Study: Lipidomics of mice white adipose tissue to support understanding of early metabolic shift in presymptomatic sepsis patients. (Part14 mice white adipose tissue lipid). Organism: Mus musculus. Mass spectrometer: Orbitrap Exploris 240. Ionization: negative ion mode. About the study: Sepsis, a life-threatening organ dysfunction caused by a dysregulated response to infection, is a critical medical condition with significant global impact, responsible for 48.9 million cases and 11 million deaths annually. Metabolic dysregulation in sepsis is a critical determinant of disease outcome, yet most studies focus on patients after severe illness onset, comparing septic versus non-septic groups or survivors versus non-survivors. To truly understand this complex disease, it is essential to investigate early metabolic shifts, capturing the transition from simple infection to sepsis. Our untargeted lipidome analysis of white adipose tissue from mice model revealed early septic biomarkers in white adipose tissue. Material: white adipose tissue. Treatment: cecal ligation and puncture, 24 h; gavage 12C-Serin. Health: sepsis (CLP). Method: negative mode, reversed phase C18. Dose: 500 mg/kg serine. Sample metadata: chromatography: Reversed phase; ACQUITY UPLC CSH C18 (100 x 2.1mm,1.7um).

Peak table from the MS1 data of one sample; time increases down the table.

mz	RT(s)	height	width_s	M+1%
933.215	576	3.7e5	10	81
728.523	576	3.5e5	10	-
934.533	576	3.4e5	10	-
863.163	576	2.4e5	8	76
968.112	576	2.2e5	14	87
794.547	576	2.0e5	10	-
1005.218	576	1.9e5	9	73
940.549	576	1.7e5	12	52
889.251	576	1.7e5	8	71
1004.217	576	1.5e5	9	-
960.079	577	1.1e6	12	-
966.068	577	3.2e5	11	-
890.197	577	3.2e5	8	75
807.585	577	1.9e5	11	-
953.123	577	1.4e5	11	73
977.171	577	7.5e5	12	83
970.200	577	5.7e5	11	-
875.145	577	3.5e5	9	78
1022.097	577	1.7e5	11	-
943.184	578	9.5e5	10	84
971.202	578	5.8e5	10	-
921.150	578	4.9e5	8	-
973.197	578	3.0e5	10	54
889.197	578	2.8e5	9	-
1034.067	578	2.3e5	12	74
802.127	578	1.8e5	11	-
999.093	579	1.2e6	12	71
1009.123	579	9.8e5	13	49
922.151	579	4.7e5	8	86
992.071	579	1.4e5	10	-
1070.113	579	2.7e5	10	97
981.221	579	1.9e5	8	-
982.043	579	1.7e5	7	-
984.038	579	1.6e5	8	-
595.099	579	1.5e5	11	58
801.126	580	2.3e5	9	-
982.223	580	1.9e5	8	89
1083.139	580	1.7e5	10	63
1080.143	581	3.0e5	9	83
1096.220	581	1.9e5	10	80
1095.219	581	1.7e5	11	-
599.500	586	4.7e5	9	43
572.481	587	7.3e5	10	39
724.309	587	6.5e5	9	42
661.369	587	4.3e5	9	38
671.398	587	3.5e5	9	38
734.338	587	3.2e5	9	41
724.528	587	2.8e5	16	50
728.304	587	2.4e5	8	35
681.427	587	2.0e5	9	49
1257.997	587	1.7e5	11	97
1268.026	587	1.6e5	11	70
1085.128	588	5.6e5	11	99
650.497	588	3.9e5	8	43
261.892	588	2.8e5	115	-
743.139	588	2.5e5	13	-
1014.088	588	2.4e5	9	99
744.139	588	2.0e5	9	-
653.480	588	1.7e5	9	42
1013.088	589	2.1e5	9	-
594.123	589	1.4e5	15	-
461.116	590	2.3e5	10	43
1089.125	590	2.2e5	11	-
858.526	590	2.0e5	11	64
984.549	590	1.8e5	10	61
857.600	590	1.4e5	10	-
297.047	590	1.4e5	26	-
1042.121	591	3.3e5	14	-
922.578	591	3.0e5	12	71
1031.094	591	2.0e5	13	-
960.548	591	1.5e5	11	-
1067.074	591	1.4e5	13	-
1032.091	592	2.8e5	14	-
844.562	592	1.4e5	12	-
996.076	593	6.3e5	9	85
992.075	593	4.1e5	9	86
1030.094	593	2.0e5	13	-
1043.121	593	1.9e5	14	-
1068.071	593	1.4e5	12	50
1058.042	594	7.4e5	9	77
1040.121	594	5.0e5	12	64
1033.090	594	2.0e5	15	84
898.578	594	2.0e5	13	47
986.045	594	7.8e5	9	69
963.119	594	7.3e5	9	92
982.044	594	7.2e5	9	90
1056.043	594	6.7e5	9	89
977.152	594	4.7e5	9	82
1037.982	594	3.7e5	9	72
1062.063	594	1.9e5	9	-
1040.980	594	1.6e5	9	71
1046.014	595	1.0e6	10	82
1037.120	595	5.7e5	10	91
978.018	595	1.6e5	9	75
1035.985	596	2.6e5	9	84
966.110	597	4.2e5	14	71
1071.167	598	3.9e5	9	101
1028.160	598	1.8e5	13	61
1139.154	598	1.5e5	10	101
968.103	600	3.5e5	12	63
976.132	600	1.9e5	9	-
958.071	600	1.6e5	11	80
721.468	602	1.4e5	7	36
724.309	602	9.5e5	10	42
653.481	602	2.3e5	9	-
734.338	603	4.0e5	9	39
728.304	603	3.4e5	10	35
1083.121	608	4.3e5	8	-
1021.183	608	5.7e5	10	82
1019.182	608	4.0e5	10	92
1097.198	608	3.4e5	9	98
1053.167	609	2.2e5	12	92
1046.200	609	1.9e5	9	86
221.889	609	1.5e5	36	-
1082.121	610	5.1e5	9	-
1084.120	610	4.6e5	8	-
1006.119	610	1.4e5	9	-
1077.092	610	1.7e5	10	-
983.205	611	6.1e5	14	-
1072.094	611	5.7e5	12	-
985.205	611	4.8e5	14	68
299.002	611	3.4e5	22	-
1092.059	611	3.0e5	9	64
1136.065	611	2.2e5	9	99
1127.169	611	1.9e5	9	-
595.100	612	5.9e5	9	59
1104.085	612	2.6e5	9	56
1138.064	612	2.6e5	9	95
1090.058	612	1.5e5	9	108
1129.169	612	1.5e5	10	67
210.950	612	7.0e5	94	-
1009.161	612	4.5e5	9	-
512.166	612	2.2e5	22	-
766.539	612	1.8e5	9	-
1031.188	612	1.6e5	7	-
252.997	612	1.4e5	12	-
1074.093	613	6.0e5	11	73
984.206	613	4.8e5	15	-
1003.170	613	3.7e5	10	56
229.874	613	2.6e5	131	-
346.018	613	1.7e5	20	-
256.955	614	6.1e5	20	-
1079.188	614	5.0e5	10	97
967.569	614	3.1e5	12	-
915.561	614	2.1e5	12	-
204.974	614	1.7e5	12	-
1097.527	614	1.6e5	13	-
803.105	614	1.3e6	10	74
960.549	614	1.1e6	13	56
1037.118	614	7.5e5	8	81
1007.166	614	6.1e5	9	90
1102.087	614	5.8e5	9	-
1100.088	614	5.0e5	9	96
1011.205	614	3.8e5	15	88
1021.518	614	3.2e5	10	-
1030.189	614	2.8e5	7	-
1071.168	614	2.8e5	11	-
921.150	614	2.8e5	9	85
597.100	614	2.3e5	9	-
976.522	614	1.8e5	11	-
848.584	614	1.6e5	14	-
724.528	614	1.5e5	11	-
1128.169	614	1.5e5	10	-
899.581	615	1.2e6	12	26
820.562	615	7.0e5	13	56
1028.536	615	6.4e5	12	-
1001.172	615	2.9e5	10	100
1010.160	615	2.7e5	9	-
950.524	615	2.0e5	11	50
608.526	615	2.0e5	9	49
1044.510	615	1.5e5	14	75
1073.094	615	4.6e5	12	-
882.553	615	3.8e5	12	49
914.552	615	2.8e5	12	-
1158.495	615	2.3e5	16	67
1018.510	615	1.7e5	9	65
823.564	615	1.6e5	12	-
1034.553	615	1.6e5	12	-
945.573	615	1.4e5	11	45
1036.117	616	6.9e5	9	-
249.978	616	6.2e5	22	-
1039.116	616	4.9e5	9	62
1103.086	616	4.8e5	9	-
239.949	616	4.5e5	19	-
1110.120	616	3.8e5	7	93
1089.506	616	2.9e5	12	107
1035.567	616	2.7e5	12	58
239.903	616	2.3e5	12	-
977.530	616	1.6e5	10	62
1208.058	616	1.4e5	13	-
205.988	616	1.4e5	12	-
493.242	617	3.7e5	21	-
221.025	617	6.0e5	19	-
966.565	617	5.5e5	13	-
888.550	617	3.3e5	13	58
822.562	617	3.3e5	12	-
847.581	617	3.1e5	13	-
944.570	617	1.8e5	12	-
1022.521	617	1.6e5	11	-
983.546	617	1.4e5	14	-
